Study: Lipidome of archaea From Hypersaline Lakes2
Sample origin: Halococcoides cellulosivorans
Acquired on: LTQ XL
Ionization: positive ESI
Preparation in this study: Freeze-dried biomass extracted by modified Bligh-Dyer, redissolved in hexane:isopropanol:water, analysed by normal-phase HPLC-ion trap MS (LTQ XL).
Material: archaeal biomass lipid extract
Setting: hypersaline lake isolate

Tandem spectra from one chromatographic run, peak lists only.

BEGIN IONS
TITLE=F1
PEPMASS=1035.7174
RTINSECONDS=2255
221.220 48
265.275 50
309.319 100
313.288 88
353.349 73
357.291 80
397.354 57
399.329 54
441.312 36
485.297 36
529.409 50
573.459 46
617.490 44
709.276 28
727.789 37
749.478 28
753.656 32
771.661 35
811.570 78
929.751 30
947.676 67
991.827 64
END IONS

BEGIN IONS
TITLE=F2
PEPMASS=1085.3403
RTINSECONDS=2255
293.043 21
735.658 7
746.829 3
749.484 3
794.252 100
915.872 3
917.224 3
949.623 14
950.898 17
988.699 5
1003.885 14
1011.044 4
1012.091 3
1017.651 76
1018.691 40
1036.820 8
1037.806 13
1038.924 14
1039.908 3
1065.806 16
1066.773 7
1083.038 16
END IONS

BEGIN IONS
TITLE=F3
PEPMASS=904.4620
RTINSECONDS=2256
249.071 31
527.407 43
528.415 20
544.269 18
603.531 38
607.258 60
608.399 33
624.091 81
625.150 41
805.141 41
805.961 75
806.933 41
807.727 48
822.245 35
823.413 60
869.655 40
870.682 29
883.665 48
884.606 46
885.651 100
886.648 94
887.556 41
END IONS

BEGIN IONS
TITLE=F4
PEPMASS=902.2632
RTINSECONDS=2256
249.118 35
357.328 7
527.575 14
601.641 14
602.625 9
603.756 34
607.310 21
623.199 8
623.966 12
733.652 36
734.742 12
804.965 10
805.709 35
821.878 9
869.620 77
870.677 32
871.744 9
883.049 25
883.716 100
884.777 61
885.781 41
899.880 13
END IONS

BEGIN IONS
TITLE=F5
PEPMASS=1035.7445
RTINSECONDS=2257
221.029 26
265.269 46
309.244 33
313.326 85
353.255 51
356.729 27
357.432 100
397.313 66
441.305 39
485.517 46
529.429 50
573.517 52
617.555 69
661.538 25
683.373 25
705.387 23
771.696 40
811.611 74
812.593 29
903.667 32
947.637 53
991.631 77
END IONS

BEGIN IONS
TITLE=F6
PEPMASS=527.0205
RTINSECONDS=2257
133.155 10
177.198 8
199.069 5
221.270 17
229.780 22
243.169 7
251.756 15
273.801 13
309.278 6
313.217 8
319.932 11
341.777 22
342.394 7
357.344 12
364.035 17
385.969 10
406.455 62
414.968 100
483.134 10
503.428 7
505.039 12
518.270 6
END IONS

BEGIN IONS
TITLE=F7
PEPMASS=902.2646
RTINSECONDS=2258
247.179 9
249.159 38
267.106 11
344.082 8
527.440 20
549.625 9
601.784 11
603.654 31
607.446 19
624.015 26
733.508 25
734.702 11
789.588 9
804.946 15
805.714 44
819.556 7
822.398 14
869.801 78
870.795 26
883.639 100
884.817 77
885.681 61
END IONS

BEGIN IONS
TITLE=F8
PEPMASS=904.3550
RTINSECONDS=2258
527.398 45
544.337 20
549.508 26
603.649 26
607.210 80
608.459 23
624.201 90
625.204 35
733.634 25
804.985 38
805.757 68
806.650 37
807.663 22
822.436 50
823.638 41
869.648 62
870.677 32
883.638 70
884.734 45
885.653 97
886.600 100
887.615 27
END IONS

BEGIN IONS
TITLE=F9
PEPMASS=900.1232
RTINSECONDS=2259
249.094 15
274.211 12
453.513 5
527.488 6
552.522 5
599.802 7
601.713 22
602.636 5
603.565 13
607.248 11
621.309 9
622.448 5
624.281 10
733.461 6
801.446 8
802.453 7
863.967 5
869.710 68
881.291 18
882.047 15
883.540 100
897.793 18
END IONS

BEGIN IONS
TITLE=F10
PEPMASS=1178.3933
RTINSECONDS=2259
249.064 6
323.131 31
341.139 100
615.087 35
949.801 65
950.901 18
951.921 54
952.746 21
953.814 28
965.762 28
967.047 12
967.755 22
1094.122 7
1095.437 7
1107.860 36
1108.792 13
1110.889 6
1111.841 14
1153.146 9
1154.943 6
1161.449 13
1175.975 19
END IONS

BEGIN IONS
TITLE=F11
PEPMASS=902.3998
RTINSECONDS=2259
249.048 30
527.494 24
549.400 11
601.566 16
603.674 26
607.232 36
623.929 42
733.690 22
734.707 16
803.602 11
804.867 21
805.688 55
820.272 15
821.361 15
822.147 21
869.669 77
870.683 33
883.059 16
883.675 100
884.706 44
885.628 93
899.938 11
END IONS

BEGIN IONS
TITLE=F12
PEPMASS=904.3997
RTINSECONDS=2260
527.478 37
528.487 27
544.012 33
603.728 29
607.310 61
608.411 21
624.107 100
625.311 25
804.987 40
805.753 52
806.618 51
807.779 38
822.083 31
823.059 40
823.801 22
869.644 57
870.708 30
883.656 71
884.697 48
885.665 100
886.615 48
887.495 37
END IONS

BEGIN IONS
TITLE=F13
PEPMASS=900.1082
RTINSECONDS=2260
235.209 6
249.067 12
274.179 10
339.419 6
435.310 8
585.248 7
599.666 8
601.185 16
601.862 13
603.055 20
621.324 12
623.886 18
733.800 24
803.729 8
862.438 7
869.689 57
879.710 6
880.956 11
881.913 18
883.599 100
884.570 6
897.787 23
END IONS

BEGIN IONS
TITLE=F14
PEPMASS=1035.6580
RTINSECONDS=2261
265.317 41
309.238 59
313.354 73
353.308 30
357.252 100
397.359 34
485.378 40
486.544 18
529.526 34
573.371 28
577.220 24
661.378 20
683.750 20
705.596 15
727.640 16
767.711 25
771.617 17
811.616 77
812.484 18
947.872 43
991.690 45
992.879 21
END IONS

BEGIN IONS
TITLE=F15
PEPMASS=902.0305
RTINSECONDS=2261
247.163 20
249.071 35
263.770 15
327.144 23
343.929 42
527.439 17
601.668 16
603.675 32
607.247 33
621.641 18
623.923 17
733.680 24
803.130 13
803.786 19
819.251 11
820.339 24
869.611 65
870.725 35
883.510 100
884.758 63
885.696 29
899.892 15
END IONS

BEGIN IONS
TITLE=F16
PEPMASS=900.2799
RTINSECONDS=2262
247.123 13
249.151 20
274.292 9
516.022 6
527.460 10
599.856 7
601.725 24
603.182 17
621.533 9
622.546 7
623.945 24
733.564 33
789.839 10
801.232 12
803.322 9
819.128 9
869.690 94
880.647 10
881.855 37
882.952 22
883.807 100
897.574 21
END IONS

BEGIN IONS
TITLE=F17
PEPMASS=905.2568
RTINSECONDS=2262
527.485 6
528.531 4
544.868 4
549.473 14
603.665 6
607.207 9
608.321 11
624.087 7
625.112 11
626.030 4
805.641 8
806.799 23
807.656 94
822.577 7
823.661 18
824.623 16
825.829 10
870.579 9
884.504 10
885.593 11
886.707 38
887.671 100
END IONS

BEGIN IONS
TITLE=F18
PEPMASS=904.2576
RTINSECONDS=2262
249.083 22
527.460 46
544.025 25
549.511 23
603.710 25
607.368 64
608.390 19
623.531 16
624.196 81
625.287 32
804.839 34
805.720 50
806.639 43
822.444 33
823.664 53
869.613 72
870.706 32
883.652 65
884.648 40
885.619 100
886.560 59
887.763 25
END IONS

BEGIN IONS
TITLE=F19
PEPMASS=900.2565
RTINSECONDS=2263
248.999 15
435.402 6
515.316 9
527.503 9
585.563 11
599.683 11
601.443 40
603.723 17
607.260 10
622.400 10
623.809 11
733.692 25
789.506 7
802.579 15
803.779 15
866.798 8
869.583 100
880.763 12
881.762 21
882.931 11
883.699 81
897.830 9
END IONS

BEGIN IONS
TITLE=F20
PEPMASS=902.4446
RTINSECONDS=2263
247.160 14
249.046 25
327.032 18
343.897 38
527.450 22
544.056 11
603.544 27
607.361 29
622.262 12
624.125 25
733.823 11
734.689 16
803.205 14
804.478 13
805.640 35
820.119 14
821.260 21
869.671 63
870.600 36
883.533 100
884.640 64
885.609 63
END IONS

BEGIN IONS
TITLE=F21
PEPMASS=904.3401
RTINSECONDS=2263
527.568 38
549.485 36
603.687 38
607.240 51
608.420 32
623.759 35
624.379 60
805.395 64
806.049 20
806.656 40
807.832 30
821.664 22
822.422 31
823.154 20
823.825 49
869.629 57
870.729 25
883.607 63
884.753 52
885.655 100
886.702 60
887.675 29
END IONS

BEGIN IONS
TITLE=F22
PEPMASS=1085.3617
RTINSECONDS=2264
293.013 8
513.993 4
714.211 4
794.248 72
949.068 3
949.763 17
950.767 10
988.545 4
1003.849 6
1015.660 11
1017.669 100
1018.721 57
1036.706 3
1037.754 11
1038.863 7
1039.757 5
1051.906 4
1052.762 4
1065.721 9
1066.698 11
1068.034 4
1083.067 12
END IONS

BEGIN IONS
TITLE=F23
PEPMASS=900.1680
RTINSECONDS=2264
249.143 15
357.360 11
527.425 17
551.296 15
599.651 13
601.431 34
607.282 17
621.528 25
622.501 11
624.005 20
733.716 24
763.553 11
801.245 15
817.877 20
841.338 11
869.726 87
880.082 16
880.876 24
881.981 35
883.043 42
883.692 100
897.909 11
END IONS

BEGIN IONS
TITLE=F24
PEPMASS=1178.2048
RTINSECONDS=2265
323.174 11
341.119 100
614.515 10
615.203 34
885.517 6
949.859 43
951.542 39
952.602 9
965.619 25
966.557 8
967.687 6
1039.678 13
1095.873 6
1097.522 8
1107.013 9
1107.867 27
1108.892 20
1109.867 15
1111.895 21
1158.763 11
1175.008 7
1175.854 7
END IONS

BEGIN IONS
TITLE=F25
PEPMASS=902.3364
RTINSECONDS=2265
247.207 23
327.109 15
343.998 47
527.517 15
543.890 13
603.574 35
604.535 14
607.289 18
621.483 16
624.224 21
733.692 28
802.927 18
803.827 20
804.770 17
805.783 19
820.051 41
821.218 24
869.663 52
870.614 30
883.538 100
884.734 62
885.734 21
END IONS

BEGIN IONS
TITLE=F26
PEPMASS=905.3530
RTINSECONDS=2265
528.509 4
549.462 19
603.642 7
604.603 4
607.277 5
608.289 7
609.382 4
624.114 5
625.037 8
627.338 4
628.866 4
805.985 8
807.610 100
822.953 10
823.780 16
824.626 14
825.655 10
870.633 9
884.748 10
885.879 9
886.932 38
887.608 83
END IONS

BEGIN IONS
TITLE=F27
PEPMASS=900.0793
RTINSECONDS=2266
249.126 26
266.919 14
344.023 19
527.520 28
599.667 12
601.649 25
602.861 16
603.650 22
607.352 18
622.196 16
733.749 15
800.933 14
801.971 21
818.242 27
819.294 17
840.306 14
869.658 80
880.385 21
881.748 34
883.009 34
883.879 100
897.841 31
END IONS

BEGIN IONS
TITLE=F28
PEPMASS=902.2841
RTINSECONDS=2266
247.145 31
249.005 21
264.036 12
327.056 19
344.001 54
527.499 16
528.675 14
603.725 25
607.263 16
622.030 26
624.152 20
733.639 13
734.533 15
802.238 13
803.817 30
820.109 24
821.318 18
869.644 60
870.730 35
883.634 100
884.759 39
885.712 19
END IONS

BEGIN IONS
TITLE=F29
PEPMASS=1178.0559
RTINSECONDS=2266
305.006 13
341.029 100
614.718 19
615.340 30
949.721 40
950.805 25
951.670 32
965.770 58
966.808 11
1037.893 12
1038.863 19
1039.878 11
1106.841 66
1107.870 28
1108.828 9
1109.679 10
1110.735 13
1111.793 12
1152.751 17
1153.503 10
1159.105 15
1175.988 25
END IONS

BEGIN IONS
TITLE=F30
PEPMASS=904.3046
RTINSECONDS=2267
527.466 27
528.560 18
544.170 26
549.490 41
603.682 25
604.685 17
607.380 41
624.186 75
628.969 19
733.632 18
804.519 20
805.676 70
806.613 26
822.077 41
823.068 23
823.791 42
869.641 44
870.717 19
883.627 56
884.853 43
885.645 100
886.719 44
END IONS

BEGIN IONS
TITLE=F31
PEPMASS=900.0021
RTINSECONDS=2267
274.110 13
527.512 29
543.850 21
562.365 9
585.399 9
599.646 10
601.350 39
603.418 14
607.180 35
607.894 15
621.515 15
623.784 9
733.532 22
745.852 10
800.954 16
817.450 13
818.177 26
869.613 62
880.978 21
881.952 43
883.519 100
897.631 17
END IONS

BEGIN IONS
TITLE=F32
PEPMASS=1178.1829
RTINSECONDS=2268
249.159 6
305.235 7
323.334 7
341.187 100
342.240 5
615.176 23
949.836 30
950.821 22
951.732 11
952.762 7
965.685 24
1037.861 10
1107.163 11
1107.892 29
1108.726 6
1109.739 14
1153.793 6
1156.156 11
1157.864 8
1159.409 6
1174.835 5
1175.748 9
END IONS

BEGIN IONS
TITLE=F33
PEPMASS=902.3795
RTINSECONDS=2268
247.255 40
263.810 25
343.968 93
527.529 30
603.719 37
604.684 25
607.349 29
621.827 30
622.851 40
623.939 28
733.678 40
803.522 48
804.658 33
805.634 29
820.202 42
821.062 40
869.611 84
870.603 26
883.125 35
883.730 100
884.743 63
885.744 70
END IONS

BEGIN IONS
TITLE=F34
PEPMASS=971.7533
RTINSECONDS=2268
249.084 14
803.798 3
939.798 45
940.893 6
953.767 100
954.768 14
END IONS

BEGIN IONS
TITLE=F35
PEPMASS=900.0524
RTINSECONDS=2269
249.171 11
264.195 11
274.136 10
527.622 22
599.579 13
600.557 9
601.643 22
607.553 12
621.410 15
623.565 14
733.622 19
745.790 9
801.201 18
817.932 11
819.242 11
865.943 10
869.669 59
878.168 9
881.242 24
882.049 31
883.614 100
897.574 16
END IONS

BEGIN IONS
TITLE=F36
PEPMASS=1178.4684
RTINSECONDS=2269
291.176 7
305.181 11
323.024 13
341.102 100
615.040 31
884.991 5
949.732 20
950.731 18
951.772 21
953.807 6
965.692 24
966.672 11
967.794 9
1037.840 6
1039.091 6
1040.043 6
1107.736 37
1109.073 11
1110.051 10
1159.943 11
1175.765 10
1176.945 8
END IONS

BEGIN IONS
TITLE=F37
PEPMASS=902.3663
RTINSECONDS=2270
247.220 43
248.906 21
327.069 40
343.876 87
527.391 20
549.469 20
601.688 18
603.577 38
607.473 26
622.045 45
624.193 17
733.604 28
803.672 18
804.444 23
805.754 20
820.715 59
821.541 24
869.662 70
870.685 39
883.529 100
884.660 52
885.764 42
END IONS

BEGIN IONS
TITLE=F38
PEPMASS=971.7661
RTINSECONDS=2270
249.020 15
939.687 45
940.698 6
953.695 100
954.712 12
END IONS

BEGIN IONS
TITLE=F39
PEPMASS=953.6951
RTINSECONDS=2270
216.988 7
231.050 19
248.986 100
305.239 6
357.440 5
389.439 5
409.393 4
449.341 4
505.466 7
519.570 13
529.393 53
530.374 3
585.486 33
599.383 47
603.467 18
641.456 4
655.624 64
656.540 5
673.468 11
723.761 9
END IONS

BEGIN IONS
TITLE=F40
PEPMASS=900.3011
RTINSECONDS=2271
247.150 17
344.050 27
527.501 43
601.608 57
603.590 21
607.430 52
608.451 19
622.636 18
624.450 17
733.710 16
800.514 18
801.512 18
803.775 17
818.232 28
866.929 19
869.771 61
875.973 16
879.718 20
880.914 29
881.653 36
883.698 100
898.085 22
END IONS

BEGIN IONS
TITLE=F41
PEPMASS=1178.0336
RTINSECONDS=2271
291.066 9
323.114 14
341.113 99
615.023 41
885.106 8
907.709 7
949.696 35
950.779 19
951.701 18
963.752 6
965.655 20
1037.882 15
1038.922 17
1039.973 7
1106.736 100
1107.819 51
1108.927 15
1110.025 6
1129.835 9
1157.298 9
1175.009 24
1175.931 14
END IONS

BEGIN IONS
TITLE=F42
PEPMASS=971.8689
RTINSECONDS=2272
249.107 16
939.739 44
940.747 11
953.762 100
954.753 25
END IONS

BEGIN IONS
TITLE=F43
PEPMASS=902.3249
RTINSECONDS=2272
247.145 39
263.983 18
327.152 31
343.888 86
527.513 31
603.631 33
607.346 19
608.365 16
621.397 14
622.138 25
623.052 12
624.269 20
802.393 13
803.390 33
804.478 15
819.289 16
820.223 40
821.174 32
869.734 33
883.500 100
884.603 47
885.729 27
END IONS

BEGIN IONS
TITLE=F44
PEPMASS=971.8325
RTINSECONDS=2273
249.047 18
939.736 42
940.732 10
953.636 100
954.685 24
END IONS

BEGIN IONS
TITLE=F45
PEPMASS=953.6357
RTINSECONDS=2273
217.102 7
231.089 21
249.075 100
253.258 4
283.324 4
305.023 4
357.421 4
427.480 6
505.557 8
519.588 6
529.295 59
530.548 4
561.528 5
585.402 20
599.414 49
600.446 4
603.507 8
641.700 4
655.529 43
656.555 5
673.603 8
723.702 4
END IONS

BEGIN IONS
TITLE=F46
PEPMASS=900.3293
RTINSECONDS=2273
247.199 14
327.173 19
344.114 28
527.467 41
528.469 14
599.709 18
601.533 38
603.619 16
607.328 52
624.256 32
733.744 14
800.835 24
801.769 13
803.590 17
818.471 21
820.278 19
869.634 47
881.207 39
882.116 41
883.010 25
883.685 100
898.040 20
END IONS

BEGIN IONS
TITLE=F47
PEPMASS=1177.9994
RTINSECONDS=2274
249.143 7
305.196 10
323.030 10
341.085 100
613.670 5
614.657 14
615.308 21
909.480 7
949.601 36
950.792 18
963.679 5
965.669 30
1037.835 15
1038.774 31
1039.945 10
1106.686 98
1107.835 53
1108.810 20
1110.041 5
1157.811 5
1174.811 10
1175.822 9
END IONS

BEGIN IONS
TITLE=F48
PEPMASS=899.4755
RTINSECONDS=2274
235.233 12
274.263 16
465.332 11
527.457 100
528.448 13
543.537 11
599.637 14
600.952 14
601.651 27
602.996 14
607.226 46
608.147 10
621.484 12
623.345 12
624.155 52
801.117 54
818.079 69
880.224 48
881.270 26
882.160 17
883.069 12
897.499 15
END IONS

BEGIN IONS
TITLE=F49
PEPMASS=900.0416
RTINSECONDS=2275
527.483 85
544.088 17
601.625 19
603.670 18
607.371 92
620.937 21
622.421 22
623.584 22
624.280 71
733.667 37
800.438 38
801.293 60
802.401 19
817.368 15
818.208 83
837.736 15
869.830 30
880.807 73
881.857 96
882.843 28
883.806 100
897.790 25
END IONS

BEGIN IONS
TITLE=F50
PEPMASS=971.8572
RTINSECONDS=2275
231.127 3
249.110 17
803.812 3
939.740 46
940.738 12
953.683 100
954.749 30
END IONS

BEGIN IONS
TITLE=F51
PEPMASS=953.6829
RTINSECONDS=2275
217.039 7
231.103 21
249.052 100
337.395 16
407.447 15
408.421 5
427.295 4
449.513 4
519.622 6
529.302 40
561.628 6
585.401 21
599.433 32
600.469 4
603.357 10
641.310 4
655.399 48
656.418 4
673.444 12
723.520 7
END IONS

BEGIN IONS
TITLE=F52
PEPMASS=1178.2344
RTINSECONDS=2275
249.158 3
305.099 10
323.168 13
341.138 100
613.061 3
615.109 29
949.567 23
950.773 7
951.729 4
963.698 5
965.657 13
966.742 6
1037.889 11
1038.848 8
1039.783 8
1107.821 34
1109.003 8
1111.056 3
1157.479 4
1159.761 4
1175.067 5
1175.962 9
END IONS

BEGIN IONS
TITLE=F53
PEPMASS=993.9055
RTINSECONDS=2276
271.121 26
289.134 4
457.406 4
527.565 4
695.445 2
745.901 17
746.843 10
825.847 29
826.899 14
827.963 2
881.867 14
882.785 9
883.940 2
899.958 2
961.887 32
962.880 14
963.818 3
975.840 18
976.827 9
977.784 2
991.904 6
993.902 100
END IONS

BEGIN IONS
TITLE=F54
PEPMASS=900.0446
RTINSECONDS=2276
249.219 16
527.556 86
528.681 16
543.792 35
601.502 35
607.288 65
608.311 21
621.508 23
622.434 26
623.529 24
624.179 58
800.477 29
801.204 52
802.300 22
818.294 100
819.465 21
869.847 51
880.896 22
881.979 39
883.011 24
883.859 80
897.807 22
END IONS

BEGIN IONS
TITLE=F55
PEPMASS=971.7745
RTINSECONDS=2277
249.097 15
803.755 3
939.717 44
940.744 8
953.709 100
954.732 18
END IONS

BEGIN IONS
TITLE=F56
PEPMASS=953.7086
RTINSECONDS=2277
217.090 4
227.274 4
231.199 19
249.077 100
250.197 4
319.382 9
337.325 18
357.268 6
409.050 5
425.409 3
505.548 7
519.557 6
529.415 51
530.396 6
561.535 5
585.463 23
599.433 42
600.393 5
603.381 8
655.511 55
656.528 5
673.376 15
END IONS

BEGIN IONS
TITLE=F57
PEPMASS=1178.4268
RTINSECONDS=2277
305.140 8
323.141 13
341.078 100
342.137 4
614.690 23
615.296 19
616.108 9
887.216 5
949.760 15
950.746 6
951.687 6
965.727 8
966.857 6
1037.898 6
1038.870 10
1039.825 9
1107.718 49
1108.871 7
1158.706 5
1159.856 5
1175.602 6
1176.508 5
END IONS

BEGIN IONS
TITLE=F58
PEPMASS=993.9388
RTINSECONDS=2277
270.973 90
289.119 16
457.494 15
527.528 15
695.649 5
745.857 66
746.930 34
747.975 5
825.873 97
826.885 52
827.816 8
881.909 46
882.956 31
883.946 6
899.816 5
961.801 100
962.816 57
963.846 10
975.741 63
976.863 37
977.953 7
991.936 15
END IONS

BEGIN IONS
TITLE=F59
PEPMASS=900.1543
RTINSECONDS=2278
274.204 19
527.510 85
528.521 42
543.791 25
599.878 18
601.597 24
607.395 100
621.442 21
623.896 87
624.614 21
800.796 61
801.793 30
802.577 21
818.073 47
819.112 31
819.818 18
869.658 62
880.674 30
881.622 88
882.806 34
883.826 98
897.884 26
END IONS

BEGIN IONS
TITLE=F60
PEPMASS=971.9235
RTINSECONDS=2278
249.013 18
803.734 4
939.728 43
940.764 12
953.742 100
954.816 27
END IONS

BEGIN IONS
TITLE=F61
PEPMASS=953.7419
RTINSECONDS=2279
231.044 26
249.068 100
250.115 3
253.265 6
449.541 4
505.505 8
519.501 7
529.444 44
530.472 10
571.192 4
585.434 20
586.458 5
599.508 48
600.376 7
603.436 13
604.382 3
641.513 6
655.591 50
656.539 8
673.508 13
723.635 4
END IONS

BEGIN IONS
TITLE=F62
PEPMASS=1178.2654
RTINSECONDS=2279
249.111 6
305.101 12
309.195 3
323.091 12
341.072 100
342.136 5
614.319 5
615.081 34
885.154 6
907.639 5
949.624 15
950.676 7
963.711 3
965.730 6
1037.833 15
1038.696 7
1039.956 9
1107.665 38
1108.792 8
1111.834 5
1159.898 5
1176.245 3
END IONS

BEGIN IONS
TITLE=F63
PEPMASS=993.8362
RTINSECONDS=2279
270.992 89
289.162 14
457.461 12
527.541 9
528.497 5
695.604 4
745.891 57
746.829 31
747.881 5
807.764 4
825.834 92
826.894 51
827.828 5
881.877 46
882.907 23
961.822 100
962.816 49
963.783 5
975.762 56
976.878 25
977.881 4
991.953 14
END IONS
